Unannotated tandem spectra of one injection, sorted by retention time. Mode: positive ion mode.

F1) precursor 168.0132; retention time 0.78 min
(168.013 | 7) (153.997 | 3) (144.997 | 100) (130.981 | 15) (116.965 | 2)

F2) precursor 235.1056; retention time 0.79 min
(235.106 | 100) (217.122 | 2) (217.086 | 2) (211.931 | 2) (206.979 | 2)
(189.090 | 2) (175.111 | 2) (151.038 | 51) (136.008 | 3) (131.974 | 5)
(117.997 | 3) (113.963 | 3) (111.053 | 18) (109.064 | 1)

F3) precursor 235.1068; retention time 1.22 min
(235.106 | 100) (217.123 | 2) (217.085 | 1) (193.122 | 1) (175.147 | 1)
(151.038 | 53) (111.053 | 19)

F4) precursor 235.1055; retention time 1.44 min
(235.106 | 100) (217.122 | 2) (217.085 | 2) (193.122 | 1) (179.106 | 1)
(175.111 | 1) (151.038 | 50) (111.053 | 18)

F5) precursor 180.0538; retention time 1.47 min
(177.007 | 35) (175.027 | 67) (174.984 | 23) (174.968 | 10) (173.048 | 10)
(162.127 | 100) (162.091 | 8) (160.038 | 8) (158.996 | 4) (157.017 | 7)
(156.997 | 35) (139.849 | 3) (139.034 | 4) (138.091 | 51) (138.043 | 6)
(137.987 | 7) (136.064 | 8) (135.081 | 3) (133.017 | 12) (131.018 | 3)
(116.966 | 3) (102.898 | 3) (91.911 | 3) (75.935 | 3) (56.965 | 5)

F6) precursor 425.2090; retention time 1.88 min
(361.222 | 41) (360.220 | 6) (359.217 | 62) (128.134 | 5) (127.131 | 15)
(126.127 | 100)

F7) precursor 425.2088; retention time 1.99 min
(425.215 | 6) (361.222 | 39) (360.220 | 5) (359.217 | 60) (128.134 | 4)
(127.131 | 17) (126.127 | 100)

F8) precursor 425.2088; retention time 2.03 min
(425.214 | 6) (361.222 | 39) (360.220 | 5) (359.216 | 63) (128.134 | 5)
(127.131 | 17) (126.127 | 100)

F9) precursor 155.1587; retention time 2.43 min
(155.159 | 100) (137.059 | 3) (131.974 | 2) (121.098 | 76) (109.064 | 9)
(95.049 | 2) (92.060 | 29) (91.054 | 17)

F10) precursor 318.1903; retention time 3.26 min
(318.195 | 100) (301.128 | 7) (300.196 | 15) (300.159 | 9) (297.735 | 6)
(283.117 | 26) (279.289 | 6) (275.110 | 9) (265.107 | 23) (255.123 | 26)
(237.112 | 22) (230.777 | 6) (219.102 | 7) (199.097 | 6) (195.100 | 22)
(190.074 | 11) (183.099 | 6) (181.086 | 12) (169.086 | 26) (167.107 | 6)
(159.025 | 6) (155.011 | 7) (140.021 | 6) (127.076 | 11) (123.080 | 7)
(101.060 | 11) (88.050 | 7) (72.917 | 7)

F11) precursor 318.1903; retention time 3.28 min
(318.194 | 100) (301.127 | 9) (300.192 | 10) (283.177 | 6) (283.116 | 19)
(281.787 | 5) (265.107 | 29) (255.122 | 24) (241.107 | 7) (237.110 | 17)
(232.030 | 5) (219.101 | 6) (195.101 | 10) (190.073 | 11) (186.823 | 5)
(169.085 | 24) (155.069 | 10) (139.074 | 10) (125.059 | 5) (123.080 | 9)
(115.074 | 11) (109.065 | 6) (93.040 | 5) (84.901 | 6) (59.008 | 4)

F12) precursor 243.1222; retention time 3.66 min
(225.128 | 4) (225.111 | 16) (225.090 | 4) (215.106 | 5) (207.101 | 10)
(197.132 | 4) (197.117 | 10) (187.111 | 4) (183.101 | 25) (183.060 | 6)
(179.106 | 38) (171.065 | 10) (165.090 | 20) (155.106 | 7) (153.054 | 15)
(139.075 | 8) (137.096 | 24) (135.043 | 10) (127.075 | 4) (125.059 | 17)
(123.080 | 5) (115.075 | 35) (111.043 | 6) (109.064 | 16) (101.059 | 17)
(99.044 | 100) (97.064 | 26) (95.085 | 6)

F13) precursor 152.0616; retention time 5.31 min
(152.062 | 100) (150.047 | 1) (146.068 | 1) (145.064 | 2) (127.055 | 1)
(103.054 | 1)

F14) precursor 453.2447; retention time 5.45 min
(453.249 | 100) (435.241 | 3) (393.188 | 3) (365.230 | 14) (365.192 | 4)
(347.218 | 4) (339.177 | 5) (339.140 | 2) (325.161 | 3) (323.145 | 2)
(321.130 | 3) (309.166 | 11) (307.150 | 2) (295.113 | 3) (293.134 | 3)
(281.134 | 3) (281.100 | 2) (267.120 | 4) (251.161 | 3) (251.125 | 4)
(251.089 | 2) (249.109 | 2) (237.110 | 3) (223.093 | 4) (209.078 | 6)
(195.099 | 5) (193.083 | 2) (181.080 | 3)

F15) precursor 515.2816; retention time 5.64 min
(515.277 | 100) (455.261 | 9) (397.218 | 8) (383.203 | 72) (369.185 | 5)
(367.244 | 16) (325.161 | 24) (323.181 | 16) (311.181 | 15) (309.201 | 8)
(269.136 | 7) (267.119 | 28) (255.120 | 12) (253.140 | 28) (251.124 | 6)
(237.109 | 8) (223.094 | 11) (211.093 | 6) (209.078 | 30) (207.098 | 10)
(197.114 | 18) (197.078 | 8) (195.099 | 19) (183.062 | 10) (181.083 | 20)
(139.073 | 15) (137.057 | 7) (123.041 | 16)

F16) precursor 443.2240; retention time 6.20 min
(383.238 | 11) (369.185 | 10) (313.160 | 15) (311.180 | 16) (311.144 | 49)
(297.130 | 16) (295.150 | 19) (269.135 | 19) (255.155 | 11) (255.119 | 69)
(253.104 | 9) (251.125 | 35) (239.088 | 15) (237.143 | 18) (237.109 | 100)
(223.094 | 24) (221.114 | 8) (197.114 | 25) (197.078 | 39) (195.099 | 31)
(183.062 | 33) (181.083 | 52) (179.104 | 9) (179.068 | 8) (165.052 | 9)
(139.073 | 13) (137.057 | 40) (123.041 | 78)

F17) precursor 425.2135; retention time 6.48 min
(425.208 | 100) (365.189 | 21) (351.177 | 15) (311.181 | 12) (311.144 | 14)
(307.149 | 12) (295.151 | 40) (293.134 | 28) (253.141 | 29) (253.104 | 16)
(251.124 | 18) (237.109 | 40) (235.130 | 18) (233.114 | 12) (223.094 | 20)
(221.115 | 11) (209.078 | 20) (195.099 | 33) (193.083 | 27) (183.062 | 19)
(181.083 | 78) (179.104 | 13) (179.067 | 19) (177.088 | 20) (163.073 | 13)
(137.057 | 18) (123.041 | 71) (117.091 | 13)

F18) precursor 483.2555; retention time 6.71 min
(483.249 | 100) (353.193 | 27) (353.162 | 29) (351.176 | 43) (311.147 | 24)
(309.167 | 18) (295.151 | 48) (295.116 | 17) (255.120 | 18) (255.083 | 24)
(253.139 | 18) (253.104 | 60) (251.125 | 42) (239.088 | 18) (237.109 | 61)
(235.130 | 35) (223.093 | 37) (221.114 | 17) (209.078 | 24) (195.098 | 41)
(193.083 | 30) (183.062 | 25) (181.083 | 73) (179.067 | 27) (177.088 | 22)
(163.073 | 18) (137.057 | 25) (123.041 | 69)

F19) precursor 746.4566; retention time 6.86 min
(160.122 | 8) (159.120 | 37) (158.117 | 100) (153.090 | 4) (127.075 | 4)
(116.106 | 8) (116.070 | 7) (115.074 | 2) (113.059 | 2) (98.095 | 3)
(84.052 | 7) (83.049 | 34)

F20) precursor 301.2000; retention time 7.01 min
(283.202 | 47) (283.167 | 100) (259.202 | 41) (259.168 | 46) (255.174 | 46)
(241.120 | 41) (198.073 | 46) (187.111 | 41) (175.111 | 47) (165.089 | 44)
(159.115 | 47) (139.075 | 37) (123.080 | 63) (121.101 | 41) (113.059 | 58)
(109.100 | 39) (109.064 | 40) (101.059 | 66) (99.043 | 39) (97.064 | 45)

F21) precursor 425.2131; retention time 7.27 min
(365.225 | 31) (339.140 | 27) (311.145 | 31) (309.200 | 22) (309.164 | 17)
(295.148 | 25) (293.169 | 20) (293.133 | 54) (279.120 | 16) (253.140 | 17)
(253.104 | 22) (251.125 | 19) (237.109 | 50) (235.129 | 23) (235.094 | 27)
(223.093 | 60) (221.114 | 18) (197.078 | 22) (193.083 | 20) (183.062 | 57)
(181.083 | 71) (179.104 | 76) (179.067 | 29) (177.088 | 49) (163.072 | 25)
(137.057 | 20) (125.020 | 16) (123.041 | 100)

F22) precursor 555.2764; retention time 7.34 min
(495.292 | 100) (407.276 | 50) (389.265 | 15) (383.203 | 61) (351.212 | 46)
(325.161 | 45) (309.166 | 18) (309.130 | 17) (295.183 | 18) (295.150 | 18)
(293.172 | 44) (267.120 | 26) (255.119 | 15) (253.140 | 18) (253.105 | 16)
(251.125 | 20) (251.089 | 13) (239.125 | 16) (237.145 | 14) (237.109 | 20)
(235.130 | 27) (223.094 | 16) (209.078 | 23) (195.099 | 24) (193.083 | 16)
(181.083 | 42) (137.057 | 18) (123.041 | 46)

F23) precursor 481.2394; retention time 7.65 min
(481.235 | 100) (421.261 | 75) (421.207 | 44) (351.175 | 39) (335.181 | 28)
(309.165 | 94) (309.129 | 44) (295.150 | 32) (293.169 | 40) (293.134 | 42)
(267.120 | 65) (253.104 | 28) (251.125 | 85) (251.089 | 42) (237.109 | 56)
(235.130 | 69) (223.094 | 41) (221.114 | 66) (209.078 | 49) (207.099 | 27)
(197.078 | 29) (193.083 | 62) (181.083 | 47) (179.104 | 27) (179.067 | 38)
(177.088 | 40) (137.057 | 29) (123.041 | 87)

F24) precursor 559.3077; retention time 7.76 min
(559.301 | 51) (429.240 | 36) (371.202 | 25) (353.192 | 32) (351.213 | 37)
(313.162 | 63) (311.182 | 28) (309.202 | 32) (297.167 | 26) (295.151 | 29)
(293.171 | 54) (255.155 | 34) (255.119 | 100) (253.140 | 53) (239.125 | 47)
(237.145 | 40) (237.110 | 24) (235.130 | 57) (197.114 | 65) (197.078 | 33)
(195.098 | 64) (183.062 | 24) (181.083 | 78) (179.104 | 31) (177.088 | 19)
(139.072 | 46) (137.056 | 33) (123.041 | 71)

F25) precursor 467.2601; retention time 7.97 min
(467.254 | 94) (407.241 | 16) (353.191 | 15) (337.160 | 20) (335.180 | 16)
(309.164 | 15) (295.185 | 18) (295.150 | 100) (293.170 | 24) (279.155 | 18)
(251.125 | 22) (237.145 | 23) (237.109 | 39) (235.130 | 56) (223.093 | 87)
(221.114 | 24) (207.099 | 14) (195.099 | 44) (193.082 | 17) (181.083 | 67)
(179.104 | 53) (179.067 | 14) (177.088 | 16) (163.072 | 22) (137.057 | 29)
(123.080 | 15) (123.041 | 73) (101.059 | 33)

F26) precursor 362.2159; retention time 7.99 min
(344.227 | 28) (320.349 | 32) (289.853 | 29) (247.728 | 32) (221.852 | 36)
(179.105 | 27) (157.084 | 54) (141.089 | 51) (123.079 | 62) (115.074 | 85)
(106.114 | 28) (102.965 | 28) (101.059 | 34) (99.043 | 100) (97.064 | 65)
(71.041 | 30) (64.075 | 30)

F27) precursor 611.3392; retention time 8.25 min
(365.190 | 24) (351.175 | 24) (325.160 | 42) (323.145 | 25) (309.165 | 46)
(309.130 | 28) (307.150 | 35) (295.150 | 33) (293.169 | 31) (293.141 | 26)
(277.139 | 25) (267.119 | 48) (253.140 | 45) (251.125 | 51) (251.089 | 28)
(237.109 | 45) (235.130 | 54) (223.093 | 34) (221.114 | 30) (209.078 | 54)
(207.099 | 24) (195.099 | 69) (193.083 | 45) (181.083 | 65) (177.088 | 33)
(163.073 | 28) (137.057 | 35) (123.041 | 100)

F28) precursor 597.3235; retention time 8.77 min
(597.315 | 21) (353.185 | 20) (351.208 | 23) (351.181 | 23) (311.145 | 22)
(309.166 | 28) (295.150 | 43) (293.171 | 32) (293.135 | 20) (269.136 | 28)
(255.119 | 20) (253.140 | 23) (253.104 | 30) (251.125 | 35) (237.109 | 56)
(235.130 | 56) (223.093 | 29) (221.114 | 27) (211.093 | 21) (209.078 | 29)
(197.078 | 29) (195.099 | 40) (193.083 | 30) (181.083 | 59) (179.067 | 25)
(177.088 | 33) (137.057 | 38) (123.041 | 100)

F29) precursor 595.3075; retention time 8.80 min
(365.191 | 29) (351.175 | 34) (349.197 | 38) (335.181 | 31) (309.165 | 42)
(309.129 | 34) (307.150 | 40) (295.150 | 32) (293.170 | 45) (293.140 | 39)
(281.134 | 32) (277.140 | 30) (267.120 | 46) (251.124 | 61) (249.109 | 29)
(237.109 | 67) (235.130 | 53) (223.094 | 36) (221.114 | 40) (209.078 | 51)
(195.099 | 36) (193.083 | 58) (181.083 | 55) (179.104 | 30) (179.067 | 32)
(177.088 | 38) (137.057 | 39) (123.041 | 100)

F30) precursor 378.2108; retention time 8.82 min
(359.254 | 100)

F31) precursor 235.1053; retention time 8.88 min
(235.106 | 100) (152.042 | 3) (151.039 | 50) (111.053 | 20)

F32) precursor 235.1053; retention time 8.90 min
(235.106 | 100) (152.042 | 2) (151.039 | 47) (111.053 | 18)

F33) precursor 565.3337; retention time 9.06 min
(565.341 | 100) (505.309 | 46) (393.263 | 30) (393.222 | 33) (335.217 | 34)
(335.180 | 32) (333.201 | 36) (321.201 | 30) (321.165 | 29) (319.186 | 34)
(293.170 | 41) (291.155 | 27) (279.155 | 45) (279.119 | 28) (277.176 | 32)
(277.140 | 35) (263.161 | 30) (251.124 | 32) (237.109 | 33) (235.129 | 50)
(223.093 | 38) (221.114 | 42) (209.078 | 30) (193.083 | 43) (181.083 | 43)
(179.104 | 27) (177.088 | 36) (123.041 | 71)

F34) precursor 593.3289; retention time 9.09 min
(365.193 | 38) (349.199 | 52) (349.161 | 49) (335.182 | 46) (333.203 | 46)
(321.167 | 45) (319.187 | 45) (307.151 | 62) (293.137 | 44) (291.157 | 47)
(277.176 | 44) (277.140 | 42) (265.105 | 33) (263.125 | 39) (251.124 | 48)
(249.110 | 39) (237.109 | 66) (235.129 | 53) (223.093 | 45) (221.114 | 38)
(209.078 | 50) (207.098 | 44) (193.083 | 82) (181.083 | 38) (179.067 | 34)
(177.089 | 47) (123.080 | 34) (123.041 | 100)

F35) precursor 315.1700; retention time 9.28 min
(315.171 | 100) (186.165 | 5) (181.086 | 3) (171.089 | 7) (170.085 | 96)
(155.112 | 4) (154.108 | 52) (153.102 | 5) (114.961 | 4)

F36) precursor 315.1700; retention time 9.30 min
(315.171 | 100) (283.114 | 2) (186.165 | 3) (181.087 | 2) (170.085 | 63)
(154.108 | 32) (153.102 | 4) (114.961 | 3)

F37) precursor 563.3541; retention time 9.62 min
(563.355 | 100) (503.340 | 26) (501.397 | 14) (489.321 | 12) (391.242 | 15)
(363.285 | 17) (349.265 | 12) (349.198 | 14) (335.217 | 15) (335.180 | 28)
(333.202 | 15) (331.258 | 16) (319.222 | 15) (319.186 | 20) (293.170 | 15)
(291.228 | 14) (291.157 | 13) (277.177 | 17) (277.140 | 19) (251.126 | 13)
(237.109 | 25) (235.130 | 18) (223.093 | 33) (221.114 | 15) (193.083 | 21)
(177.088 | 12) (123.080 | 12) (123.041 | 25)

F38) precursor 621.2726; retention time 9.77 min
(565.209 | 92) (561.378 | 48) (509.146 | 71) (393.220 | 36) (377.266 | 43)
(375.248 | 38) (361.262 | 36) (361.238 | 40) (349.234 | 37) (349.197 | 42)
(335.219 | 57) (335.183 | 61) (333.203 | 50) (319.224 | 63) (319.187 | 62)
(293.172 | 43) (293.137 | 36) (291.158 | 36) (277.176 | 61) (277.142 | 44)
(251.124 | 58) (235.131 | 58) (223.094 | 43) (221.115 | 48) (193.083 | 78)
(181.083 | 46) (123.080 | 36) (123.041 | 100)

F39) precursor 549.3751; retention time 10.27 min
(549.368 | 100) (531.395 | 18) (489.353 | 27) (487.422 | 22) (475.336 | 19)
(445.367 | 13) (417.298 | 14) (403.318 | 11) (391.281 | 10) (389.303 | 11)
(377.265 | 15) (361.271 | 17) (347.256 | 11) (321.240 | 22) (319.224 | 16)
(291.230 | 13) (277.178 | 12) (251.124 | 13) (235.131 | 13) (209.078 | 13)
(207.134 | 11) (193.083 | 28) (149.132 | 10) (137.095 | 11) (123.116 | 12)
(123.080 | 15) (123.041 | 21) (109.101 | 15)

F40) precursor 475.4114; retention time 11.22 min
(475.412 | 100) (418.373 | 5) (417.369 | 44) (109.101 | 1)

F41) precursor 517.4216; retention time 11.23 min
(517.419 | 100) (457.405 | 1) (455.425 | 1) (429.406 | 1) (417.252 | 1)
(361.194 | 1) (151.148 | 1) (137.096 | 1) (123.117 | 1) (123.080 | 1)
(123.041 | 1) (111.117 | 1) (109.101 | 1)

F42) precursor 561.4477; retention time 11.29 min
(561.454 | 100) (543.462 | 11) (503.406 | 23) (501.427 | 74) (499.447 | 6)
(487.411 | 56) (473.390 | 15) (459.380 | 13) (457.400 | 9) (445.371 | 4)
(431.347 | 2) (387.322 | 3) (359.291 | 4) (275.194 | 2) (233.147 | 3)
(193.082 | 4) (165.085 | 4) (151.144 | 2) (149.129 | 2) (146.093 | 5)
(137.129 | 3) (137.092 | 2) (123.113 | 4) (123.077 | 7) (123.038 | 3)
(109.098 | 5) (97.098 | 2) (95.083 | 2)

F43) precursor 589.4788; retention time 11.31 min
(571.457 | 3) (532.445 | 3) (531.436 | 18) (529.466 | 9) (515.451 | 3)
(490.430 | 17) (489.426 | 100) (487.410 | 5) (476.413 | 15) (475.410 | 82)
(473.397 | 5) (471.416 | 4) (418.374 | 7) (417.369 | 53) (375.322 | 8)
(331.295 | 4) (289.249 | 3) (247.202 | 3) (235.129 | 3) (205.156 | 4)
(195.062 | 3) (193.083 | 3) (165.052 | 3) (163.109 | 3) (153.052 | 3)
(137.057 | 3) (125.020 | 3) (123.041 | 21)

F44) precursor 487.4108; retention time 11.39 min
(487.412 | 100) (487.359 | 15) (486.399 | 2)

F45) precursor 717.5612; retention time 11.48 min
(717.563 | 100) (699.546 | 10) (659.507 | 9) (657.544 | 26) (655.548 | 10)
(643.507 | 10) (617.504 | 10) (603.500 | 23) (601.472 | 10) (559.473 | 21)
(545.461 | 22) (529.490 | 21) (527.436 | 8) (503.404 | 11) (487.413 | 20)
(445.363 | 12) (403.315 | 9) (333.274 | 9) (293.171 | 10) (277.177 | 10)
(251.126 | 13) (249.145 | 9) (235.129 | 13) (223.094 | 11) (193.083 | 16)
(181.083 | 11) (153.051 | 14) (123.041 | 21)

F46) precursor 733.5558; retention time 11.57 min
(715.562 | 24) (673.530 | 39) (631.489 | 26) (601.477 | 29) (587.494 | 31)
(559.468 | 36) (545.457 | 45) (529.455 | 26) (505.423 | 26) (487.414 | 44)
(473.393 | 25) (447.381 | 26) (293.171 | 23) (267.120 | 34) (251.125 | 34)
(237.109 | 54) (235.129 | 41) (223.093 | 52) (221.114 | 26) (209.078 | 32)
(207.099 | 23) (193.083 | 66) (181.083 | 45) (177.089 | 26) (153.052 | 35)
(137.057 | 25) (123.041 | 100) (121.062 | 24)

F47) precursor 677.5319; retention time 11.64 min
(677.536 | 46) (617.514 | 22) (603.487 | 16) (589.472 | 13) (559.468 | 27)
(545.453 | 36) (529.458 | 11) (489.427 | 90) (487.408 | 15) (475.412 | 100)
(447.379 | 18) (417.369 | 76) (391.317 | 12) (347.292 | 12) (309.166 | 15)
(251.124 | 17) (237.109 | 19) (235.128 | 13) (211.094 | 19) (207.098 | 12)
(193.083 | 29) (183.062 | 34) (181.083 | 41) (179.104 | 13) (165.088 | 15)
(153.052 | 19) (137.057 | 29) (123.041 | 72)

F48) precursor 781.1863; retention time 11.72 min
(781.185 | 100) (709.894 | 4) (592.662 | 3) (570.005 | 5) (569.873 | 4)
(554.513 | 5) (554.443 | 3) (302.145 | 3) (275.075 | 4) (215.772 | 3)
(205.252 | 3) (197.078 | 5) (175.196 | 4) (123.041 | 7) (111.010 | 3)
(108.118 | 3)

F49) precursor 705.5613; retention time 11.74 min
(705.555 | 18) (645.543 | 10) (643.557 | 5) (631.517 | 8) (587.498 | 6)
(573.483 | 7) (545.478 | 5) (531.474 | 100) (529.455 | 5) (517.458 | 70)
(489.431 | 8) (475.412 | 6) (473.435 | 12) (459.417 | 67) (431.386 | 4)
(251.127 | 6) (237.111 | 6) (223.095 | 8) (211.094 | 10) (209.079 | 5)
(205.157 | 6) (197.078 | 24) (193.083 | 10) (181.084 | 10) (165.089 | 6)
(153.051 | 9) (137.057 | 15) (123.041 | 31)

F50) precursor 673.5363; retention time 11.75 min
(673.536 | 100) (655.526 | 12) (629.536 | 2) (627.511 | 1) (615.515 | 4)
(613.500 | 3) (611.534 | 9) (599.481 | 2) (593.515 | 3) (585.522 | 26)
(571.499 | 1) (567.513 | 8) (559.467 | 1) (515.439 | 2) (501.422 | 3)
(445.361 | 3) (291.155 | 1) (237.110 | 2) (235.129 | 2) (223.094 | 2)
(209.077 | 4) (207.096 | 1) (202.123 | 1) (195.099 | 2) (193.082 | 4)
(123.041 | 2) (111.005 | 7) (57.029 | 1)

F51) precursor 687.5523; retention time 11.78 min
(687.556 | 100) (669.549 | 6) (629.510 | 11) (627.534 | 29) (625.534 | 5)
(613.509 | 8) (599.540 | 9) (587.501 | 17) (585.486 | 6) (573.483 | 15)
(571.465 | 5) (545.449 | 4) (531.475 | 38) (529.454 | 5) (517.459 | 29)
(515.441 | 20) (459.416 | 27) (457.400 | 7) (263.162 | 5) (251.125 | 4)
(247.204 | 3) (235.130 | 6) (221.114 | 4) (193.083 | 22) (181.083 | 5)
(179.067 | 39) (153.052 | 5) (123.042 | 15)

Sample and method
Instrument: LTQ Orbitrap Elite
Sample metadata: run type: standard; material: sea spray aerosol on filter
Project: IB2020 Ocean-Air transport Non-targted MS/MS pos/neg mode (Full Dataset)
